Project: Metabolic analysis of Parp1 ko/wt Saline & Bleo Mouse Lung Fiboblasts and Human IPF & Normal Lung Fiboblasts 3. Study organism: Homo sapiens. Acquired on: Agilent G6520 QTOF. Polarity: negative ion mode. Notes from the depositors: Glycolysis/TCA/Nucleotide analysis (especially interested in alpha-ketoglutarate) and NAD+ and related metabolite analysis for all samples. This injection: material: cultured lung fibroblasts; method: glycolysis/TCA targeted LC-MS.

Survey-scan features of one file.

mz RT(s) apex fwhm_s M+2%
149.009 144 1.8e3 39 -
165.979 144 1.1e3 8 -
219.174 144 9.2e2 17 -
1034.989 144 9.1e2 112 -
93.034 145 1.6e3 12 -
183.004 145 1.1e3 29 -
712.627 146 1.8e3 9 -
224.030 146 1.8e3 12 -
635.479 146 1.2e3 11 -
256.059 146 1.1e3 10 -
636.482 146 1.0e3 9 -
176.990 146 9.6e2 21 -
144.045 146 8.0e2 8 -
129.091 146 7.9e2 22 -
449.176 147 1.9e3 12 -
711.623 147 1.6e3 8 -
367.239 147 1.2e3 13 -
201.039 147 1.1e3 11 -
560.470 147 1.0e3 4 -
735.542 147 1.0e3 11 -
615.511 147 8.1e2 9 -
728.995 148 2.8e3 23 -
392.262 148 1.2e3 13 -
665.514 148 8.5e2 9 -
798.557 148 8.0e2 9 -
263.044 148 7.3e2 9 -
231.045 149 1.6e3 10 -
663.504 149 1.4e3 11 -
620.486 149 1.1e3 10 -
441.270 149 1.1e3 7 -
577.344 149 9.7e2 10 -
277.060 149 9.4e2 9 -
451.175 149 9.1e2 11 -
823.587 149 9.0e2 7 -
645.129 149 9.0e2 8 -
592.482 149 7.7e2 6 -
1005.007 149 7.4e2 20 -
365.245 150 3.2e3 12 -
393.267 150 2.8e3 11 27
590.493 150 2.8e3 10 -
558.465 150 1.4e3 12 -
616.519 150 1.0e3 7 -
601.658 150 9.3e2 9 -
869.179 150 8.2e2 9 -
709.939 150 7.6e2 88 -
715.972 151 3.0e3 17 -
691.974 151 2.5e3 24 -
706.992 151 2.4e3 385 -
707.528 151 2.2e3 7 -
261.060 151 2.1e3 13 -
128.034 151 2.1e3 20 -
978.976 151 1.3e3 107 -
116.971 151 1.3e3 34 -
840.005 151 1.3e3 19 -
719.149 151 1.3e3 11 91
757.976 151 1.3e3 21 -
388.831 151 9.6e2 8 -
637.487 151 9.2e2 9 -
426.785 151 7.9e2 8 -
882.993 151 7.5e2 32 -
666.555 151 7.3e2 6 -
755.982 152 3.1e3 20 -
693.969 152 2.2e3 20 -
602.664 152 1.1e3 10 -
242.177 152 8.8e2 19 -
867.185 152 7.7e2 10 -
151.052 153 2.8e3 15 -
1007.999 153 1.6e3 48 -
593.976 153 1.5e3 18 -
968.999 153 1.4e3 22 -
390.830 153 1.0e3 10 -
422.793 153 7.7e2 8 -
1033.987 154 3.3e3 79 -
1005.970 154 2.9e3 24 -
150.933 154 1.9e3 19 -
357.930 154 1.6e3 20 -
603.957 154 1.4e3 30 -
481.962 154 1.4e3 16 -
152.928 154 1.4e3 7 -
793.168 154 1.3e3 10 84
265.061 154 9.5e2 7 -
866.998 154 7.3e2 13 -
796.021 155 1.7e3 23 -
469.945 155 9.8e2 31 -
241.011 156 3.2e3 11 -
843.549 156 3.1e3 5 -
528.288 156 3.0e3 5 -
332.057 156 2.5e3 14 -
295.075 156 2.3e3 5 -
797.551 156 2.3e3 15 -
884.006 156 1.5e3 20 -
334.054 156 9.7e2 13 -
116.928 156 8.7e2 12 -
208.984 156 7.3e2 7 -
129.019 157 3.0e3 11 -
383.221 157 1.1e3 5 -
1006.982 157 8.6e2 23 -
1036.067 157 8.5e2 32 -
1005.017 157 8.2e2 10 -
417.316 157 7.8e2 5 -
1015.986 157 7.4e2 24 -
610.540 158 3.6e3 5 -
437.287 158 2.9e3 4 -
261.063 158 2.5e3 5 -
365.138 158 2.3e3 14 -
233.154 158 1.7e3 6 -
211.081 158 1.7e3 6 -
264.159 158 1.7e3 7 -
389.289 158 1.6e3 4 -
624.558 158 1.6e3 6 -
1046.006 158 1.5e3 33 -
93.033 158 1.5e3 5 -
540.345 158 1.4e3 7 -
508.338 158 1.3e3 8 -
105.033 158 1.3e3 4 -
626.346 158 1.2e3 7 -
692.620 158 1.1e3 6 -
606.348 158 9.6e2 8 -
648.623 158 8.8e2 9 -
628.357 158 7.4e2 7 -
841.574 159 3.5e3 6 -
356.102 159 3.2e3 11 -
864.574 159 3.1e3 8 -
176.071 159 3.1e3 7 -
581.364 159 2.3e3 6 -
150.002 159 2.0e3 8 -
526.313 159 1.9e3 7 -
699.528 159 1.8e3 4 -
635.448 159 1.4e3 4 -
335.131 159 1.4e3 7 -
647.453 159 1.1e3 6 -
824.580 159 1.1e3 15 -
731.555 159 1.0e3 5 -
962.649 159 9.8e2 4 -
826.592 159 9.7e2 5 -
994.027 159 9.6e2 45 -
568.363 159 9.0e2 6 -
621.439 159 8.2e2 8 -
952.017 159 8.0e2 23 -
924.045 159 7.8e2 30 -
892.607 159 7.7e2 8 -
992.661 159 7.4e2 6 -
846.620 160 3.6e3 10 45
868.607 160 3.3e3 7 -
845.622 160 2.3e3 9 -
872.686 160 2.2e3 10 -
828.589 160 1.9e3 19 -
870.652 160 1.5e3 6 -
227.072 160 1.5e3 7 -
784.518 160 1.3e3 9 -
836.525 160 1.3e3 8 -
839.551 160 1.0e3 9 -
812.524 161 3.2e3 11 -
135.045 161 2.2e3 13 -
241.085 161 1.5e3 13 -
830.598 161 1.1e3 11 -
175.040 161 1.1e3 8 -
850.615 161 8.4e2 6 71
733.509 162 1.6e3 5 -
296.082 163 2.1e3 9 -
223.023 163 7.8e2 12 -
758.523 164 2.8e3 8 -
757.987 164 9.7e2 11 -
1177.237 164 8.2e2 28 -
829.594 165 1.0e3 14 -
329.246 166 1.5e3 20 -
304.235 166 1.1e3 17 -
217.016 167 1.8e3 8 -
436.277 167 1.0e3 10 -
732.501 168 3.6e3 16 -
1012.629 168 2.2e3 10 32
1040.654 169 1.2e3 12 -
1038.641 169 1.2e3 10 -
711.486 169 1.0e3 8 -
777.889 169 8.1e2 8 -
694.479 170 3.4e3 13 -
395.149 170 2.7e3 14 -
1176.235 170 1.7e3 39 -
784.540 170 1.4e3 7 -
1103.730 170 1.3e3 9 -
809.564 170 1.2e3 22 -
1036.627 170 1.2e3 11 -
1010.610 170 7.4e2 10 -
708.496 171 3.1e3 17 -
810.556 171 2.7e3 10 -
325.083 171 1.4e3 15 -
709.640 171 1.2e3 16 -
990.615 171 9.8e2 12 94
849.639 171 7.5e2 5 -
1057.737 171 7.4e2 10 -
823.597 172 1.2e3 15 -
183.064 172 1.0e3 13 -
1079.728 172 8.5e2 9 -
704.580 173 1.9e3 12 -
696.495 173 1.9e3 14 -
983.991 173 1.8e3 11 -
812.552 173 1.5e3 10 -
966.582 173 1.2e3 15 -
780.026 173 1.1e3 170 -
994.610 173 8.5e2 11 -
